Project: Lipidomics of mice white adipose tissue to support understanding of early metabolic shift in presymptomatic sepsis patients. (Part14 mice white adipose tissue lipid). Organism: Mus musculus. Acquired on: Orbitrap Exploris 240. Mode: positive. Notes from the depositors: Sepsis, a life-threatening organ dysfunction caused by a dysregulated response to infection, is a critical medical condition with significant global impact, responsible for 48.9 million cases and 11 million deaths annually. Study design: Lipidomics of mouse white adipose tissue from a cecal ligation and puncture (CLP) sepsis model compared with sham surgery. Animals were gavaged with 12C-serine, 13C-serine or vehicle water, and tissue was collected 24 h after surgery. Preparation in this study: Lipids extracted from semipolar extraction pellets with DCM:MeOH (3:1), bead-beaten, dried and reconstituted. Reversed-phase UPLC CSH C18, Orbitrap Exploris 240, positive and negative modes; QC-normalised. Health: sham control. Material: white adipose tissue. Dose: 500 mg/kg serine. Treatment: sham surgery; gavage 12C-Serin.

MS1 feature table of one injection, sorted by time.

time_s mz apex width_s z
628 840.173 1.4e6 6 -
628 956.281 8.3e5 5 1
628 969.301 7.0e5 9 1
628 1161.233 6.4e6 8 1
628 855.150 5.6e6 6 1
628 744.261 2.8e6 10 -
628 841.173 1.8e6 5 1
628 954.282 1.2e6 7 -
628 803.161 5.5e5 5 -
629 878.265 3.7e6 8 1
629 982.313 3.3e6 9 1
629 890.283 2.6e6 5 1
629 1148.306 9.1e5 6 -
629 1166.231 7.9e5 4 -
630 839.173 1.9e6 12 -
630 929.251 1.6e6 8 -
630 373.098 9.2e5 5 -
631 361.025 1.9e6 12 -
631 227.448 1.8e6 4 -
632 746.260 2.4e6 10 -
632 745.261 2.4e6 8 -
632 703.214 1.3e6 100 -
632 415.037 1.9e6 13 -
632 1007.230 1.5e6 4 -
632 629.196 1.2e6 5 -
633 268.978 6.4e6 12 -
633 1032.316 4.8e6 10 -
633 860.235 4.1e6 4 -
633 1013.306 3.9e6 13 1
633 861.237 3.7e6 8 -
633 1024.305 3.5e6 8 -
634 225.043 3.8e6 8 -
634 445.120 3.5e6 12 -
634 249.577 3.0e6 12 -
634 1000.074 2.7e6 8 -
634 249.568 1.8e6 13 -
634 822.190 1.6e6 6 -
634 372.102 1.6e6 10 -
634 1025.300 6.0e6 11 -
634 999.465 5.2e6 11 1
634 983.264 3.0e6 11 -
634 1049.300 2.2e6 14 1
634 227.451 2.1e6 13 -
634 227.022 2.1e6 10 -
634 249.818 1.7e6 9 -
635 203.086 7.3e6 12 -
635 999.113 4.5e6 12 1
635 429.089 4.3e6 9 -
635 967.250 3.8e6 10 -
635 249.827 2.8e6 12 -
635 446.121 2.0e6 10 -
635 503.107 1.6e6 11 -
635 250.325 1.6e6 11 -
635 266.999 1.5e6 12 -
636 299.062 8.4e6 13 -
636 1012.304 4.0e6 7 -
636 308.026 3.4e6 9 -
636 999.503 3.2e6 4 -
636 430.089 2.5e6 9 -
636 281.051 1.9e6 13 -
636 341.018 1.8e6 12 -
636 283.030 1.6e6 10 -
636 344.976 1.6e6 10 -
636 519.139 1.2e6 4 -
636 1039.315 5.9e6 12 -
636 203.081 4.1e6 10 -
636 250.076 2.5e6 10 -
636 1024.216 2.5e6 9 -
637 966.249 6.8e6 12 -
637 371.101 5.5e6 11 -
637 285.010 5.4e6 11 -
637 1045.331 2.6e6 12 -
637 223.064 1.7e6 12 -
637 664.457 6.0e6 10 -
637 300.062 2.2e6 11 -
637 1054.278 1.8e6 12 -
638 1031.318 7.7e6 12 -
638 1015.304 1.5e6 13 -
639 681.484 5.5e6 10 1
639 1044.336 4.7e6 13 -
639 764.575 3.8e6 8 1
639 1103.266 2.0e6 10 -
639 750.559 2.1e6 10 1
639 1033.316 1.7e6 5 -
640 708.512 6.7e6 8 -
640 723.531 2.0e6 8 -
640 685.436 1.5e6 8 1
640 297.082 1.1e6 4 -
641 665.461 1.9e6 8 -
641 703.214 1.5e6 76 -
641 701.410 9.6e5 6 1
641 705.212 6.2e5 23 -
642 722.528 2.8e6 11 -
643 709.515 3.3e6 12 -
643 777.233 1.5e6 27 -
643 982.314 9.6e5 6 1
643 966.314 8.7e5 6 -
643 929.254 8.0e5 7 -
643 895.187 6.5e5 5 -
643 1161.232 6.0e5 7 -
643 788.607 5.6e5 7 -
643 955.282 5.4e5 4 -
643 702.214 2.3e6 91 -
645 778.230 1.3e6 28 -
645 1044.290 9.6e5 10 1
645 820.279 8.9e5 18 1
645 853.250 8.1e5 66 -
645 1098.359 5.4e5 5 -
645 967.319 5.1e5 10 -
646 684.203 7.7e5 9 -
646 794.569 5.9e5 9 1
647 949.199 1.4e6 10 1
647 1007.166 8.0e5 8 -
647 1005.166 7.1e5 8 1
647 610.625 5.7e5 7 -
647 537.535 6.9e5 10 1
648 925.271 4.0e6 48 -
648 1042.294 2.5e6 10 1
648 879.247 1.3e6 9 -
648 928.267 1.2e6 20 -
648 991.237 1.1e6 8 -
648 1074.299 1.0e6 7 1
648 1072.310 7.9e5 4 1
648 936.305 6.9e5 10 1
649 776.234 1.3e6 18 -
650 1012.261 4.2e6 8 1
650 1011.251 7.5e5 10 -
650 1010.251 6.7e5 9 -
656 855.150 1.0e6 13 1
656 1118.220 5.2e5 13 -
658 894.187 5.1e5 25 -
658 1040.335 1.1e6 22 1
658 1119.220 5.1e5 13 1
659 662.572 8.3e6 9 1
659 862.251 4.3e6 8 1
659 608.525 3.2e6 9 1
659 690.603 9.8e5 9 1
659 938.249 5.2e5 9 1
660 617.514 2.6e6 9 -
660 910.217 2.1e6 11 1
660 817.193 1.6e6 10 1
660 876.267 1.2e6 11 1
660 613.481 1.1e6 9 1
660 629.454 6.6e5 11 1
660 599.503 7.1e5 10 1
661 676.588 4.0e6 10 1
661 1256.003 1.8e6 6 1
661 1135.196 5.4e5 11 -
662 1104.170 2.5e6 14 1
662 1160.232 1.3e6 11 -
662 618.517 1.1e6 9 -
662 238.099 1.1e6 150 -
662 337.274 8.2e5 9 -
663 701.466 5.7e5 11 -
664 1161.233 1.3e6 12 1
664 1132.201 8.2e5 10 1
664 766.536 6.2e5 10 -
664 744.554 7.6e6 12 1
664 1103.265 3.4e6 25 -
664 813.620 1.1e6 12 -
664 1105.263 9.9e5 25 -
665 878.245 5.7e6 11 1
666 812.616 2.3e6 14 -
666 801.162 7.4e5 10 -
668 1178.188 7.8e5 12 -
668 752.560 5.9e5 13 -
668 802.163 5.5e5 10 -
671 776.559 9.3e5 11 1
671 1179.189 7.7e5 11 1
672 670.188 6.7e6 10 1
672 778.241 6.9e5 9 1
673 774.253 5.7e6 11 1
673 1072.235 4.5e6 22 1
673 996.237 8.5e5 9 1
674 1024.268 7.7e5 10 1
674 720.294 5.9e5 10 1
674 968.206 6.4e6 10 1
674 1100.266 5.0e6 25 -
675 1068.132 5.7e5 13 1
677 1101.267 5.3e6 24 1
677 1087.251 1.8e6 24 1
677 1065.133 9.4e5 14 1
677 1104.264 2.0e6 25 -
677 1086.250 1.6e6 26 -
682 1148.306 1.7e6 10 1
683 800.617 7.5e5 14 -
683 851.252 1.8e6 80 -
683 776.232 9.6e5 9 -
685 778.231 6.8e5 22 -
685 852.250 1.5e6 75 -
688 1222.325 1.4e6 14 1
688 821.192 6.0e5 11 1
689 839.216 6.9e6 11 -
689 855.149 2.6e6 12 1
689 841.215 8.4e5 11 -
689 876.267 7.7e5 13 -
691 817.193 3.1e6 11 1
691 840.215 2.5e6 11 -
691 877.268 6.4e5 13 -
691 1074.295 6.0e5 15 -
